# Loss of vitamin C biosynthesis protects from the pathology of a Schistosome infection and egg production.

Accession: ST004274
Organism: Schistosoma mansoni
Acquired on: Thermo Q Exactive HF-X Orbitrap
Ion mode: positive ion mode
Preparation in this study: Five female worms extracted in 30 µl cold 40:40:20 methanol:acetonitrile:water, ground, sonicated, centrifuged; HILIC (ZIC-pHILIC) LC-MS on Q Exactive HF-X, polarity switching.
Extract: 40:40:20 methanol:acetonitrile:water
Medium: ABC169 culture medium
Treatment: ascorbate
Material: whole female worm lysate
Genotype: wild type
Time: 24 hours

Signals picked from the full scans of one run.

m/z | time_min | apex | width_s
91.054 | 1.08 | 1.3e7 | 6
104.070 | 1.08 | 4.1e6 | 5
430.243 | 1.10 | 2.4e8 | 6
330.227 | 1.10 | 4.3e7 | 6
109.101 | 1.10 | 3.3e7 | 9
105.070 | 1.10 | 2.5e7 | 5
123.080 | 1.10 | 1.1e7 | 7
300.198 | 1.10 | 7.4e6 | 5
95.085 | 1.10 | 7.0e6 | 7
97.065 | 1.10 | 6.1e6 | 7
440.409 | 1.10 | 5.9e6 | 5
195.138 | 1.10 | 5.9e6 | 6
330.190 | 1.10 | 5.7e6 | 5
121.064 | 1.10 | 5.4e6 | 7
269.174 | 1.10 | 5.2e6 | 5
471.305 | 1.10 | 5.0e6 | 7
554.440 | 1.10 | 4.9e6 | 3
118.065 | 1.10 | 4.4e6 | 10
399.250 | 1.10 | 4.4e6 | 6
81.070 | 1.10 | 3.9e6 | 10
121.101 | 1.10 | 3.9e6 | 8
444.221 | 1.10 | 3.6e6 | 3
585.337 | 1.10 | 3.5e6 | 5
335.278 | 1.10 | 3.4e6 | 6
111.080 | 1.10 | 3.4e6 | 7
405.209 | 1.10 | 3.3e6 | 5
123.055 | 1.10 | 3.2e6 | 7
352.305 | 1.10 | 3.2e6 | 6
268.263 | 1.10 | 3.1e6 | 10
376.258 | 1.10 | 3.0e6 | 9
125.096 | 1.10 | 2.8e6 | 13
440.357 | 1.10 | 2.8e6 | 6
396.331 | 1.10 | 2.5e6 | 9
115.075 | 1.10 | 2.5e6 | 8
99.044 | 1.10 | 2.5e6 | 7
286.200 | 1.10 | 2.4e6 | 3
85.065 | 1.10 | 2.3e6 | 11
369.182 | 1.10 | 2.3e6 | 3
255.159 | 1.10 | 2.3e6 | 5
151.148 | 1.10 | 2.2e6 | 3
620.434 | 1.10 | 2.1e6 | 6
358.221 | 1.10 | 2.0e6 | 3
113.059 | 1.10 | 1.9e6 | 7
316.212 | 1.12 | 4.1e8 | 12
254.174 | 1.12 | 2.4e7 | 11
300.180 | 1.12 | 7.8e6 | 10
424.320 | 1.12 | 7.8e6 | 11
833.587 | 1.12 | 7.3e6 | 12
599.388 | 1.12 | 4.9e6 | 7
830.567 | 1.12 | 4.3e6 | 10
357.214 | 1.12 | 2.8e6 | 6
512.414 | 1.12 | 2.6e6 | 9
127.111 | 1.12 | 2.5e6 | 9
576.410 | 1.12 | 2.2e6 | 7
291.252 | 1.12 | 2.2e6 | 6
374.216 | 1.12 | 2.1e6 | 12
167.106 | 1.12 | 2.0e6 | 9
288.180 | 1.12 | 2.0e6 | 5
211.132 | 1.12 | 2.0e6 | 9
243.182 | 1.14 | 5.9e6 | 11
184.169 | 1.14 | 4.9e6 | 11
804.551 | 1.14 | 3.3e6 | 12
856.583 | 1.14 | 2.7e6 | 9
84.081 | 1.14 | 2.0e6 | 9
780.552 | 1.16 | 1.2e7 | 12
860.615 | 1.16 | 6.1e6 | 12
416.226 | 1.16 | 6.0e6 | 8
862.630 | 1.16 | 6.0e6 | 12
102.091 | 1.16 | 5.5e6 | 10
858.599 | 1.16 | 5.4e6 | 12
796.584 | 1.16 | 4.7e6 | 14
770.604 | 1.16 | 3.5e6 | 12
316.200 | 1.16 | 2.6e6 | 7
747.572 | 1.16 | 2.5e6 | 14
773.623 | 1.16 | 2.2e6 | 12
832.583 | 1.17 | 1.2e7 | 12
284.206 | 1.17 | 2.5e6 | 8
782.569 | 1.19 | 2.0e8 | 12
810.599 | 1.19 | 1.2e8 | 12
808.584 | 1.19 | 6.7e7 | 12
806.568 | 1.19 | 6.1e7 | 12
834.599 | 1.19 | 3.6e7 | 12
758.568 | 1.19 | 3.1e7 | 11
836.615 | 1.19 | 2.8e7 | 14
240.180 | 1.19 | 1.1e7 | 9
86.950 | 1.19 | 4.7e6 | 10
316.320 | 1.19 | 3.9e6 | 11
212.200 | 1.19 | 3.3e6 | 12
794.604 | 1.19 | 3.2e6 | 12
718.572 | 1.19 | 2.8e6 | 10
756.552 | 1.19 | 2.6e6 | 11
822.599 | 1.19 | 2.3e6 | 11
774.598 | 1.19 | 2.3e6 | 11
820.583 | 1.19 | 2.2e6 | 12
376.232 | 1.19 | 2.0e6 | 12
760.584 | 1.21 | 9.4e7 | 11
786.600 | 1.21 | 3.6e7 | 12
732.552 | 1.21 | 2.2e7 | 11
788.615 | 1.21 | 1.9e7 | 11
838.630 | 1.21 | 1.4e7 | 14
